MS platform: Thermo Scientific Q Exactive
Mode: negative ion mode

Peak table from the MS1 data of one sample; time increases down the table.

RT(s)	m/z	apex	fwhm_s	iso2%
173	361.182	4.2e4	2	-
174	357.062	4.0e4	5	-
175	166.051	1.5e5	8	-
175	138.875	9.4e4	4	-
175	427.169	8.3e4	4	-
175	158.126	7.3e4	4	-
175	251.013	5.8e4	17	-
175	389.043	4.8e4	2	-
175	393.278	3.6e5	6	30
175	790.540	9.9e4	6	-
175	327.077	9.4e4	10	-
175	206.082	8.2e4	6	-
175	248.080	6.5e4	6	-
175	309.102	5.6e4	7	-
176	183.041	8.0e4	6	-
176	192.067	5.9e4	7	-
176	243.171	4.7e4	6	-
176	123.045	4.2e4	9	-
177	766.540	3.2e5	6	11
177	762.508	2.3e5	6	-
177	70.946	1.9e5	4	-
177	198.954	1.7e5	6	-
177	72.943	1.6e5	4	-
177	738.508	1.5e5	5	-
177	140.976	1.4e5	2	-
177	195.976	1.3e5	2	-
177	142.973	1.1e5	2	-
177	242.176	1.1e5	6	-
177	193.979	9.2e4	2	-
177	92.025	7.4e4	13	-
177	252.942	7.2e4	6	-
177	130.996	6.4e4	6	-
177	110.899	6.4e4	6	-
177	764.525	5.0e4	5	-
177	97.965	4.9e4	5	-
177	176.046	4.8e4	5	-
177	278.975	4.6e4	6	-
177	791.543	4.4e4	6	-
177	87.973	4.4e4	2	-
177	222.991	4.1e4	5	-
178	71.014	3.2e5	6	-
178	330.919	3.0e5	6	42
178	258.921	2.2e5	7	-
178	816.532	1.5e5	4	26
178	844.563	1.2e5	4	30
178	276.978	1.2e5	5	-
178	840.532	8.8e4	4	-
178	171.056	8.7e4	6	-
178	792.532	8.1e4	4	-
178	128.999	7.8e4	6	-
178	329.923	7.7e4	6	-
178	300.968	6.9e4	7	-
178	195.033	6.6e4	5	-
178	313.095	6.6e4	5	-
178	868.563	3.8e4	5	-
178	98.967	3.7e5	12	-
178	312.909	2.6e5	7	44
178	132.900	2.1e5	10	-
178	172.040	2.1e5	6	-
178	130.957	1.6e5	6	-
178	138.876	1.4e5	7	-
178	276.932	1.1e5	11	-
178	241.073	1.1e5	6	-
178	816.576	8.5e4	8	-
178	108.902	8.3e4	7	-
178	446.106	7.9e4	4	-
178	311.912	7.6e4	6	-
178	94.030	7.2e4	51	-
178	220.971	6.8e4	9	-
178	132.954	6.1e4	7	-
178	141.046	5.3e4	4	-
178	226.145	4.8e4	4	-
178	844.608	4.5e4	9	-
178	257.925	4.5e4	7	-
178	198.114	3.9e4	4	-
178	178.051	3.9e4	6	-
178	170.082	3.8e4	8	-
179	96.922	2.6e5	10	-
179	173.004	2.0e5	7	-
179	840.576	1.7e5	6	-
179	868.607	1.5e5	8	13
179	115.004	1.3e5	16	-
179	864.576	9.6e4	6	-
179	241.031	9.3e4	6	-
179	175.001	7.0e4	7	-
179	242.103	6.6e4	6	-
179	130.015	5.4e4	6	-
179	172.098	5.1e4	7	-
179	225.026	4.4e4	7	-
179	138.890	4.3e4	8	-
179	892.607	4.2e4	8	-
179	214.988	4.1e4	4	-
180	150.887	1.5e5	9	-
180	152.884	1.5e5	10	-
180	166.836	7.3e4	9	-
180	154.881	5.4e4	9	-
180	266.804	5.4e4	9	-
180	842.554	4.3e4	6	-
180	870.587	4.0e4	8	-
180	250.982	3.1e5	13	-
180	252.979	1.1e5	11	-
180	211.931	6.6e4	12	-
181	126.905	3.7e5	6	-
181	164.839	2.7e5	9	-
181	209.934	1.8e5	13	-
181	166.835	1.0e5	9	-
181	164.838	9.9e4	8	-
181	268.801	8.8e4	9	-
181	114.020	6.4e4	64	-
181	293.029	5.8e4	9	-
181	206.792	3.9e4	13	-
181	194.906	3.0e5	16	-
181	162.842	2.5e5	9	-
181	195.906	4.2e4	14	-
181	99.047	4.2e4	31	-
182	74.962	1.7e5	32	-
182	270.798	6.7e4	9	-
182	212.929	4.2e4	15	-
183	232.925	2.2e5	15	-
183	156.991	1.1e5	22	-
183	88.040	7.9e4	52	-
183	118.969	7.8e4	21	-
183	151.061	6.1e4	45	-
183	217.003	5.1e4	15	-
183	118.952	3.9e4	19	-
183	286.912	2.3e5	13	-
183	123.902	6.8e4	23	-
183	236.953	5.3e4	19	-
183	95.011	4.9e4	5	-
183	294.931	4.3e4	15	-
183	132.920	4.3e4	23	-
184	235.954	3.0e5	18	-
184	252.884	2.4e5	16	-
184	196.994	1.1e5	22	-
184	288.909	1.0e5	11	-
184	191.859	6.2e4	13	-
184	209.949	4.6e4	12	-
184	254.882	2.4e5	15	-
184	166.984	1.5e5	21	-
184	189.861	1.2e5	13	-
184	158.126	1.0e5	8	-
184	94.951	6.5e4	10	-
184	128.045	5.1e4	32	-
184	296.929	4.1e4	13	-
184	232.979	3.9e4	25	-
185	116.972	2.3e5	22	-
185	198.892	6.4e4	17	-
185	278.001	5.9e4	18	-
185	77.015	3.9e4	46	-
186	76.959	6.6e4	28	-
187	158.124	2.3e5	4	-
187	95.010	7.2e4	28	-
187	136.877	1.6e5	24	-
187	138.876	1.4e5	14	-
187	131.091	1.4e5	48	-
187	71.013	1.2e5	4	-
187	140.873	5.3e4	22	-
187	332.860	4.2e4	13	-
188	157.997	2.9e5	7	-
190	158.124	3.0e5	2	-
190	200.889	4.4e4	16	-
191	95.980	2.4e5	56	-
191	156.965	6.2e4	17	-
191	121.014	5.3e4	29	-
191	82.041	4.0e4	35	-
192	94.951	7.2e4	11	-
192	196.073	6.4e4	79	-
193	108.996	3.0e5	20	-
193	72.009	6.9e4	127	-
193	176.984	5.1e4	32	-
193	72.993	4.4e4	56	-
195	179.038	3.5e5	49	-
195	96.977	1.6e5	53	-
195	120.017	7.8e4	29	-
195	181.009	6.4e4	17	-
195	195.089	5.3e4	33	-
195	180.926	5.2e4	15	-
195	172.958	3.7e5	23	-
195	154.947	2.4e5	25	-
195	169.017	6.3e4	25	-
196	158.126	3.9e5	4	-
196	190.087	1.8e5	19	-
196	120.020	5.6e4	36	-
196	100.986	5.5e4	20	-
196	188.035	9.5e4	30	-
196	122.025	5.6e4	27	-
196	316.880	4.4e4	21	-
198	164.043	3.9e4	16	-
198	157.053	1.4e5	8	-
199	143.991	8.4e4	6	-
199	303.233	4.0e4	17	-
200	163.040	3.9e5	21	-
200	96.985	4.2e4	48	-
201	144.100	1.5e5	6	-
201	156.046	1.2e5	26	-
202	160.068	3.8e5	27	-
202	157.053	1.9e5	8	-
202	169.077	8.9e4	24	-
202	143.990	1.7e5	3	-
202	94.951	6.3e4	6	-
203	149.055	8.3e4	44	-
203	218.082	8.0e4	20	-
203	299.202	4.3e4	26	-
203	176.072	2.5e5	27	-
203	156.065	1.6e5	22	-
203	118.041	1.4e5	82	-
203	132.045	1.2e5	54	-
203	361.065	8.9e4	16	-
203	165.040	8.8e4	2	-
204	95.025	4.3e5	37	-
204	159.058	2.6e5	27	-
204	234.981	9.4e4	126	-
204	169.041	6.8e4	33	-
205	388.878	4.0e4	41	-
205	215.083	7.1e4	21	-
205	123.056	4.4e4	78	-
206	131.069	2.7e5	25	-
206	107.036	4.9e4	3	-
206	130.019	3.9e4	18	-
208	144.101	1.6e5	8	-
208	130.059	1.4e5	25	-
208	130.113	3.9e4	24	-
208	157.053	1.8e5	12	-
208	283.416	7.5e4	13	-
208	297.280	4.4e4	41	-
208	158.090	4.2e4	12	-
209	91.030	6.2e4	4	-
209	146.052	5.9e4	22	-
209	257.240	1.2e5	5	-
209	96.960	8.2e4	28	-
210	311.296	9.5e4	23	-
210	300.968	4.9e4	45	-
210	188.952	4.3e4	14	-
210	128.045	4.0e4	5	-
211	164.035	3.1e5	18	-
211	312.908	2.2e5	39	-
211	211.036	9.9e4	20	-
211	270.252	8.7e4	18	-
211	314.905	8.6e4	41	-
211	248.998	8.5e4	13	-
211	200.046	6.8e4	35	-
211	311.912	5.9e4	37	-
212	145.042	5.1e4	22	-
212	144.101	1.4e5	5	-
212	255.364	1.2e5	5	-
212	414.302	7.7e4	15	-
212	283.418	6.8e4	8	-
212	95.010	4.4e4	9	-
213	282.252	2.6e5	23	-
213	442.333	6.3e4	16	-
214	279.233	3.3e5	21	-
214	267.233	1.8e5	23	-
214	257.240	1.7e5	6	-
214	283.113	7.2e4	15	-
214	315.254	6.9e4	17	-
214	447.134	4.6e4	17	-
215	120.045	7.7e4	23	-
215	200.093	4.3e4	20	-
215	92.051	1.2e5	15	-
215	225.026	4.8e4	17	-
215	397.332	4.6e4	33	-
216	314.130	6.4e4	25	-
216	221.082	5.5e4	17	-
216	181.941	4.1e4	16	-
216	74.024	4.0e4	5	-
217	137.987	7.2e4	21	-
217	329.153	5.7e4	19	-
217	87.003	4.2e4	10	-
217	117.004	4.2e4	34	-
217	268.236	3.9e4	20	-
218	280.236	7.7e4	20	-
218	313.908	5.5e4	33	-
218	255.103	1.4e5	16	-
219	264.008	2.0e5	14	-
219	181.018	1.1e5	37	-
219	74.024	4.7e4	6	-
219	255.362	1.4e5	17	-
220	242.221	1.3e5	31	-
220	165.041	9.7e4	17	-
221	269.249	4.1e5	38	-
221	122.025	4.6e4	81	-
222	101.024	3.4e5	32	-
222	239.202	1.0e5	34	-
222	236.105	8.3e4	22	-
222	183.066	7.3e4	39	-
222	118.030	1.5e5	34	-
222	153.031	4.3e4	33	-
223	249.052	2.9e5	26	-
223	257.240	1.7e5	13	-
224	106.041	3.6e5	3	-
225	276.978	6.2e4	41	-
225	182.988	4.0e4	54	-
226	255.104	1.1e5	4	-
226	221.155	6.7e4	32	-
226	259.921	3.9e4	38	-
227	94.005	1.9e5	133	-
227	94.951	4.7e4	17	-
229	250.055	4.3e4	27	-
229	181.077	7.3e4	14	-
230	369.301	4.3e4	27	-
230	257.240	9.1e4	4	-
230	257.925	6.1e4	35	-
230	459.327	3.8e4	38	-
232	118.005	4.6e4	105	-
232	121.944	1.3e5	65	-
232	225.186	1.3e5	24	-
232	105.979	9.0e4	18	-
232	241.073	8.1e4	8	-
232	339.927	4.9e4	23	-
232	341.270	4.1e4	23	-
232	133.077	4.0e4	37	-
233	165.041	1.6e5	21	-
233	136.016	3.9e4	61	-
234	157.998	2.1e5	11	-
235	119.947	4.3e5	64	-
235	179.035	1.7e5	26	-
235	186.104	1.5e5	69	-
235	141.011	9.0e4	25	-
235	329.923	7.4e4	36	-
235	683.584	5.0e4	35	-
235	357.938	4.0e4	13	-
235	213.186	2.0e5	21	-
235	396.348	1.7e5	23	-
235	134.025	1.2e5	33	-
235	115.007	1.1e5	55	-
235	205.160	1.0e5	26	-
235	107.050	9.7e4	24	-
235	191.108	8.8e4	47	-
235	161.044	7.9e4	36	-
235	313.079	5.5e4	24	-
235	105.046	4.6e4	43	-
235	145.050	4.0e4	26	-
235	215.051	4.0e4	18	-
236	248.973	2.1e5	73	-
236	160.954	6.8e4	37	-
236	309.280	4.4e4	17	-
236	287.612	4.0e4	37	-
236	223.028	1.2e5	41	-
236	276.932	9.2e4	39	-
236	213.015	7.8e4	31	-
236	391.289	7.3e4	15	-
236	328.109	5.0e4	11	-
236	337.311	4.2e4	46	-
237	258.921	2.1e5	39	-
237	239.060	1.5e5	34	-
237	145.087	1.1e5	17	-
237	196.025	4.4e4	42	-
237	381.374	4.3e4	15	-
238	298.943	3.7e5	16	-
238	330.919	3.0e5	35	39
238	512.268	1.0e5	13	-
238	257.240	7.8e4	11	-
238	133.992	3.9e4	23	-
238	162.056	2.6e5	14	-
238	81.046	1.8e5	52	-
238	367.358	9.5e4	19	-
238	161.036	6.3e4	18	-
238	365.118	5.1e4	8	-
238	339.327	4.8e4	16	-
238	395.390	4.0e4	15	-
239	249.088	6.3e4	8	-
239	163.113	5.1e4	14	-
239	106.981	4.6e4	11	-
239	98.949	3.3e5	15	-
239	214.109	1.8e5	9	-
239	100.946	1.0e5	15	-
239	162.002	4.0e4	6	-
240	110.976	1.1e5	25	-
240	173.004	1.0e5	5	-
240	243.054	4.0e4	4	-
240	147.028	3.8e4	19	-
241	297.244	3.4e5	15	-
241	132.082	2.2e5	7	-
241	185.155	2.1e5	12	-
241	293.179	1.6e5	16	-
241	421.227	1.5e5	20	-
241	187.098	1.1e5	19	-
241	309.174	1.1e5	32	-
241	191.979	1.0e5	6	-
241	300.114	8.2e4	4	-
241	181.992	7.4e4	16	-
241	167.035	7.0e4	14	-
241	199.007	6.8e4	13	-
241	215.119	6.5e4	11	-
241	329.153	6.3e4	7	-
241	279.164	5.7e4	32	-
241	353.201	5.7e4	17	-
241	108.046	5.7e4	18	-
241	135.945	5.3e4	8	-
241	241.039	5.1e4	5	-
241	321.211	4.1e4	37	-
241	90.019	2.4e5	13	-
241	393.278	2.3e5	7	31
241	327.077	2.0e5	9	-
241	203.083	1.5e5	7	-
241	84.009	1.4e5	11	-
241	295.228	1.2e5	9	-
241	108.022	1.1e5	17	-
241	248.080	8.7e4	18	-
241	248.033	8.1e4	3	-
